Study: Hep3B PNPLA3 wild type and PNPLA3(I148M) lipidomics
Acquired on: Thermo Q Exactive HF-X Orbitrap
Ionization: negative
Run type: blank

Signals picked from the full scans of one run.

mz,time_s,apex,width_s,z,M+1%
210.8838,13,2.5e5,11,-,-
212.8815,13,1.6e5,11,-,-
210.8973,13,1.1e5,12,-,-
212.8951,13,7.9e4,12,-,-
226.9657,16,8.4e4,5,-,-
248.9731,17,7.7e6,5,-,-
240.0359,17,9.2e5,5,1,9
223.0457,17,3.6e5,5,-,-
242.9434,17,2.2e5,7,-,-
257.9190,17,1.5e5,5,-,-
291.0335,18,3.0e6,4,1,8
264.9683,18,5.6e5,4,-,-
633.2613,18,1.8e5,5,1,27
213.9635,18,1.7e5,4,-,-
274.0182,18,1.2e5,4,-,-
213.0169,18,1.0e5,7,-,-
471.2083,19,6.3e5,5,1,22
425.2030,20,2.3e5,5,1,21
277.9080,20,1.7e5,4,-,-
212.9789,23,3.9e5,7,-,-
309.1556,23,2.6e5,6,1,13
228.1603,24,2.0e5,4,-,-
228.9055,25,5.0e6,5,-,-
242.1760,25,2.4e6,4,1,15
212.9105,25,1.6e6,7,-,-
242.9057,25,1.4e6,5,-,-
274.8959,25,1.1e6,5,-,-
226.9110,25,2.8e5,5,-,-
275.8957,25,2.6e5,5,-,-
227.0712,25,1.7e5,4,-,-
213.9102,25,1.7e5,6,-,-
226.9783,25,1.5e5,6,-,-
230.9038,25,1.4e5,5,-,-
215.1285,25,1.1e5,5,-,-
200.8583,25,9.4e4,5,-,-
276.8941,25,7.6e4,4,-,-
228.9939,26,1.7e6,4,-,-
296.9815,26,7.3e5,4,-,-
229.9053,26,5.6e5,5,1,15
248.9606,26,4.9e5,5,-,-
258.9007,26,4.5e5,8,1,21
216.8534,26,2.8e5,5,-,-
243.9056,26,2.5e5,5,-,-
296.8932,26,2.1e5,5,-,-
294.9503,26,1.9e5,4,-,-
497.1674,26,1.7e5,5,-,-
240.9112,26,1.5e5,5,-,-
272.9012,26,1.3e5,5,-,-
248.0800,26,1.2e5,3,-,-
305.0819,26,1.1e5,6,-,-
244.9006,26,9.8e4,5,-,-
280.8983,26,8.3e4,5,-,-
243.1600,26,8.2e4,7,-,-
210.9160,26,8.2e4,8,-,-
232.9864,26,8.2e4,5,-,-
236.9300,27,4.1e5,5,-,-
233.9304,27,3.7e5,5,-,-
234.9293,27,3.5e5,4,-,-
230.9314,27,3.0e5,5,-,-
204.9401,27,2.9e5,5,-,-
202.9391,27,2.0e5,5,-,-
238.9321,27,1.9e5,3,-,-
232.9298,27,1.9e5,5,-,-
214.1346,27,1.8e5,8,-,-
203.9407,27,1.2e5,5,-,-
270.8601,27,1.1e5,8,3,56
206.9420,27,9.7e4,6,-,-
325.2018,27,7.7e4,5,-,-
202.9284,28,1.9e5,8,-,-
272.8608,28,1.5e5,7,-,-
269.8611,28,1.2e5,7,-,-
214.1081,28,9.4e4,10,-,-
266.8620,28,9.1e4,5,-,-
362.8756,28,8.2e4,24,-,-
203.0597,29,9.0e4,17,-,-
336.8555,29,8.1e4,9,-,-
242.9434,30,1.3e5,12,-,-
304.9139,31,1.1e5,12,-,-
288.1399,32,1.3e5,15,-,-
293.1761,34,1.3e5,13,1,23
243.9921,35,7.7e4,15,-,-
241.9960,36,2.4e6,19,-,-
242.9943,36,1.1e6,18,-,-
484.9998,37,3.4e6,20,1,19
502.0266,37,3.0e5,18,1,24
488.9919,37,1.3e5,12,-,-
506.9818,38,8.9e4,14,-,-
214.1044,38,8.6e4,22,-,-
487.9997,39,2.7e5,17,-,-
243.4961,39,2.3e5,17,-,-
265.1480,40,1.8e5,5,-,-
242.4978,41,4.6e5,21,-,-
249.9773,42,1.7e5,44,-,-
248.8492,42,9.2e4,16,-,-
297.1529,43,1.3e6,6,1,18
299.9190,44,7.5e4,20,-,-
248.9731,46,5.0e6,23,-,-
226.9782,47,1.4e5,15,-,-
212.9105,52,6.3e5,9,-,-
498.1532,52,4.5e5,20,1,25
228.9055,53,1.0e6,5,-,-
242.9057,53,1.5e5,5,-,-
275.1688,53,1.5e5,6,-,-
274.8958,53,1.4e5,5,1,20
258.9008,53,1.1e5,6,-,-
229.9052,53,1.0e5,5,-,-
311.1687,54,3.5e6,7,1,19
244.9079,54,2.1e5,6,-,-
246.9051,54,2.0e5,6,-,-
202.9284,54,1.5e5,6,-,-
334.8547,54,1.3e5,7,-,-
379.1559,54,8.8e4,6,-,-
236.9300,55,3.0e5,10,-,-
290.8656,55,1.6e5,10,-,-
230.9314,55,1.5e5,9,-,-
336.8555,55,1.2e5,9,-,-
288.8648,55,1.2e5,10,-,-
333.8558,55,1.1e5,7,-,-
284.8670,55,1.0e5,12,-,-
206.9420,55,8.3e4,11,-,-
335.8560,55,7.8e4,7,-,-
289.8663,55,7.6e4,11,-,-
222.8778,55,3.9e6,12,1,2
220.8771,55,2.6e6,12,-,-
219.8783,55,2.4e6,12,-,-
216.8792,55,2.2e6,12,1,2
224.8799,55,1.7e6,11,-,-
221.8784,55,1.5e6,12,-,-
233.9303,55,2.0e5,10,-,-
234.9292,55,1.9e5,10,-,-
214.1346,55,1.4e5,17,-,-
202.9391,55,1.4e5,10,-,-
209.8494,55,1.3e5,12,-,-
206.8503,55,1.2e5,11,-,-
210.8485,55,1.2e5,12,-,-
481.3647,55,1.2e5,5,-,-
214.1086,55,1.1e5,22,-,-
208.8483,55,1.0e5,10,-,-
287.8662,55,9.6e4,12,-,-
203.9406,55,8.6e4,8,-,-
314.1122,55,8.4e4,19,-,-
238.9320,56,1.0e5,11,-,-
214.8512,56,8.5e4,10,-,-
211.0973,56,7.6e4,10,-,-
204.9399,58,2.0e5,10,-,-
212.8494,58,1.9e5,10,-,-
242.1759,58,1.9e5,8,-,-
232.9299,58,9.5e4,10,-,-
295.1550,59,7.7e4,12,-,-
293.1783,61,2.1e5,9,1,15
248.8492,62,7.9e4,12,-,-
265.1480,63,1.2e6,5,1,14
299.9190,63,8.2e4,17,-,-
325.1843,64,1.6e6,13,1,21
297.1530,64,9.6e5,8,1,16
250.1448,70,9.5e4,7,1,18
275.1688,71,2.5e5,9,1,18
309.1738,71,2.4e5,11,-,-
311.1687,72,1.8e6,12,1,18
387.2866,75,1.5e5,6,1,15
353.2005,75,1.2e5,14,1,17
339.1999,88,8.6e5,25,1,22
309.1742,91,2.1e5,11,1,16
297.1530,92,2.7e5,21,-,-
275.1689,99,1.0e5,15,-,-
210.9688,99,7.5e4,246,-,-
353.2005,99,1.4e5,11,1,21
244.9853,100,1.2e5,37,-,-
397.2265,102,8.1e4,11,1,22
248.9731,103,8.2e6,34,1,3
311.1687,103,9.5e5,18,1,20
356.9007,104,7.7e4,27,-,-
224.8032,112,1.1e5,44,-,-
325.1843,122,7.9e5,20,1,22
337.2055,131,7.5e4,11,1,20
340.2034,143,8.2e4,23,1,13
339.2000,145,3.9e5,24,-,-
723.1474,307,2.8e5,15,1,55
655.1597,307,2.2e5,10,1,52
313.0787,307,1.1e5,13,1,21
813.5983,314,5.5e5,12,-,-
355.1585,314,1.2e5,12,-,-
815.6051,314,7.7e4,10,1,26
793.6296,315,1.6e5,11,1,58
355.1585,337,9.7e4,17,1,21
813.5982,338,6.0e5,47,1,54
859.5880,338,2.3e5,47,-,-
793.6296,338,1.7e5,49,-,-
214.1624,354,8.0e4,3,-,-
860.5909,370,1.2e5,48,1,44
794.6330,371,9.4e4,22,-,-
745.6108,372,6.7e5,54,1,53
762.6009,372,2.2e5,59,1,47
735.5823,374,1.2e5,49,-,-
726.6454,374,1.1e5,19,1,26
725.6421,377,1.9e5,50,-,-
729.1788,394,1.2e6,6,1,64
797.1662,394,8.4e5,11,1,67
223.0282,394,2.1e5,7,-,-
313.0786,394,2.0e5,6,-,-
239.0595,394,1.7e5,6,-,-
746.1693,394,1.5e5,11,1,76
719.1501,394,1.4e5,7,-,-
721.1479,394,1.2e5,8,1,46
720.1507,394,1.1e5,6,-,-
746.6142,403,5.0e5,71,-,-
296.9815,420,1.7e5,53,-,-
232.9864,429,1.4e5,17,-,-
813.5982,430,1.4e6,36,1,52
793.6295,430,4.8e5,13,1,53
811.5824,430,8.9e4,19,-,-
520.9101,430,8.1e4,9,-,-
745.6108,431,9.7e5,70,-,-
383.1898,431,9.3e4,13,1,35
399.1846,431,9.2e4,7,1,38
859.5880,432,5.1e5,16,1,62
725.6421,432,3.0e5,64,1,49
283.2644,432,2.2e5,6,1,24
839.6194,432,1.7e5,13,1,59
473.2826,432,9.5e4,6,1,31
737.5809,432,8.9e4,53,-,-
384.9354,433,3.6e5,9,-,-
747.6174,433,1.3e5,70,1,31
296.9815,439,1.7e5,10,-,-
214.1743,443,7.6e4,6,-,-
735.5823,444,2.2e5,68,1,54
859.5877,445,5.7e5,11,1,60
793.6293,445,4.0e5,9,1,46
762.6009,445,3.5e5,57,1,52
384.9353,445,2.8e5,12,-,-
452.4108,445,1.7e5,11,1,37
383.1896,445,9.6e4,13,1,28
811.5819,445,8.7e4,11,-,-
813.5980,446,1.3e6,12,1,54
283.2643,446,2.2e5,9,1,17
742.6325,446,9.0e4,15,-,-
1123.0384,446,7.8e4,9,-,-
839.6190,446,1.5e5,10,1,76
671.1001,452,1.0e5,14,-,-
857.1327,453,2.5e5,7,1,79
789.1453,453,2.0e5,14,1,63
743.1397,453,1.2e5,14,-,-
224.0271,456,1.7e5,8,1,13
803.1975,457,3.2e6,6,1,74
223.0281,457,1.5e6,6,-,-
239.0595,457,1.1e6,7,-,-
228.9939,457,4.2e5,157,-,-
793.1692,457,3.1e5,6,1,63
820.1876,457,2.9e5,8,1,82
313.0786,457,1.9e5,6,1,24
240.0582,457,1.7e5,5,1,16
225.0250,457,1.6e5,6,-,-
241.0565,457,1.3e5,5,-,-
918.1777,457,7.5e4,14,1,60
871.1847,458,1.8e6,20,1,72
815.6047,464,1.1e5,14,-,-
857.1327,473,5.5e5,8,1,76
743.1400,473,3.7e5,9,1,69
1007.1497,476,8.9e4,18,1,91
857.1327,513,1.6e5,7,1,62
1007.1486,519,1.1e5,15,1,72
729.1785,520,2.4e5,14,1,66
701.5842,522,2.2e5,26,1,48
223.0280,524,1.4e6,6,-,-
239.0594,524,9.2e5,7,-,-
894.2057,524,4.3e5,7,1,81
867.1872,524,3.8e5,6,1,81
224.0269,524,1.8e5,7,-,-
225.0249,524,1.7e5,5,-,-
240.0582,524,1.4e5,5,-,-
214.1347,524,1.0e5,429,-,-
877.2159,525,3.2e6,5,1,78
945.2031,525,2.2e6,9,1,83
313.0784,525,3.8e5,6,1,23
991.1944,525,1.3e5,8,1,88
297.0471,525,1.3e5,5,-,-
241.0563,525,1.1e5,5,-,-
815.5617,530,1.0e5,16,-,-
769.5717,532,2.4e5,16,1,46
718.5747,533,8.4e4,29,-,-
797.1659,538,1.7e6,14,1,68
593.1225,538,8.6e5,15,1,55
683.1728,538,3.2e5,13,1,69
719.1498,538,8.3e4,7,-,-
639.1280,539,1.0e5,15,1,57
746.1692,539,9.2e4,14,1,57
769.5718,560,2.4e5,22,1,45
701.5843,560,1.5e5,37,1,51
815.5620,560,8.7e4,22,1,68
667.1416,583,1.1e5,7,1,55
871.1847,584,1.1e5,15,1,77
835.0428,586,8.8e4,111,-,-
1066.2131,591,1.8e5,9,1,84
1065.2137,591,1.6e5,9,-,-
383.3532,591,8.4e4,168,1,34
951.2348,592,3.3e6,5,1,89
1019.2222,592,2.7e6,8,1,87
223.0281,592,9.7e5,5,-,-
313.0785,592,6.4e5,5,-,-
239.0595,592,5.2e5,6,-,-
968.2249,592,4.9e5,7,1,86
941.2061,592,4.0e5,6,1,72
297.0472,592,1.5e5,5,1,18
314.0779,592,1.2e5,6,-,-
224.0270,592,1.1e5,5,-,-
225.0250,592,9.3e4,5,-,-
315.0752,592,9.0e4,5,-,-
214.1928,593,8.4e4,13,-,-
240.0587,593,7.5e4,5,-,-
257.9390,594,1.1e5,141,-,-
1139.1550,625,1.2e5,12,1,110
844.5956,626,6.0e5,19,1,41
801.0821,626,8.4e4,75,-,-
798.6065,627,1.3e6,18,1,27
719.5870,627,4.5e5,17,-,-
747.6100,627,4.1e5,18,-,-
1027.1617,627,1.0e5,7,1,71
1026.1635,627,9.9e4,12,-,-
731.6223,628,2.8e5,18,1,22
1025.1626,628,9.5e4,14,-,-
729.6158,631,2.1e6,18,1,49
843.5929,631,1.0e6,18,-,-
746.6073,631,8.5e5,20,-,-
797.6031,632,2.3e6,18,-,-
709.6468,632,3.2e5,16,-,-
721.5856,632,1.8e5,18,-,-
748.6126,633,1.2e5,18,-,-
720.5903,634,2.3e5,18,-,-
777.6344,635,3.6e5,16,1,46
710.6505,635,1.5e5,18,-,-
726.6397,635,1.3e5,19,-,-
699.6183,635,8.4e4,15,1,48
823.6242,637,1.2e5,18,-,-
721.5858,650,1.4e5,21,1,45
797.6031,651,1.4e6,25,1,51
747.6104,651,3.1e5,23,1,30
843.5930,652,5.5e5,11,1,67
729.6158,653,1.7e6,21,1,51
719.5870,653,3.4e5,22,1,48
799.6097,654,2.1e5,11,1,22
709.6470,656,2.9e5,18,1,46
777.6346,656,1.9e5,25,-,-
699.6179,656,8.4e4,16,1,52
1017.2237,658,4.7e5,7,1,60
397.3687,658,2.4e5,167,1,39
411.3844,658,1.9e5,187,1,35
225.0249,658,1.1e5,6,-,-
214.2024,658,9.0e4,7,-,-
1025.2537,659,3.3e6,6,1,97
1093.2407,659,3.2e6,7,1,93
223.0281,659,9.4e5,6,-,-
239.0594,659,5.2e5,6,-,-
1042.2436,659,5.2e5,6,1,89
313.0785,659,4.1e5,7,-,-
1015.2252,659,3.8e5,6,1,91
1140.2321,659,2.5e5,7,1,82
297.0471,659,1.2e5,6,-,-
224.0270,659,1.1e5,6,-,-
314.0781,659,1.0e5,6,-,-
240.0589,659,9.2e4,6,-,-
387.0977,659,7.6e4,6,-,-
1139.2324,660,2.2e5,8,-,-
455.4107,660,1.4e5,162,-,-
315.0752,660,7.5e4,6,-,-
1141.1551,664,2.2e5,15,-,-
1139.1557,665,2.1e5,17,-,-
1143.1541,665,8.3e4,18,-,-
845.5979,665,1.2e5,27,-,-
778.6378,666,1.0e5,24,-,-
1140.1564,667,2.0e5,17,-,-
1142.1543,667,1.3e5,19,-,-
823.6240,669,8.0e4,25,1,58
1025.1627,674,9.7e4,21,1,95
1079.1887,708,4.5e5,17,1,87
1011.2022,708,7.6e4,10,1,99
965.1958,714,2.7e5,13,1,90
314.1123,721,8.3e4,46,-,-
1167.2594,723,3.2e6,8,1,106
1099.2722,723,3.1e6,5,1,103
239.0594,723,9.3e5,5,-,-
1116.2636,723,4.5e5,8,1,102
1089.2435,723,3.5e5,6,1,87
1213.2495,723,2.2e5,15,1,108
224.0271,723,2.1e5,5,-,-
225.0248,723,1.6e5,5,-,-
240.0585,723,1.2e5,6,-,-
241.0563,723,7.9e4,6,-,-
223.0281,724,1.5e6,5,-,-
1091.2420,724,4.1e5,7,1,71
313.0785,724,3.2e5,5,1,19
425.4002,724,3.0e5,148,-,-
214.2090,724,1.0e5,16,-,-
297.0472,724,8.7e4,5,-,-
1291.1710,725,1.0e5,17,1,66
1289.1717,728,7.7e4,36,-,-
1229.2057,731,9.3e4,10,1,101
757.6471,732,1.3e5,10,1,61
1029.1591,732,8.1e4,19,1,59
825.6346,734,1.8e5,11,1,56
1025.1631,735,2.7e5,12,1,91
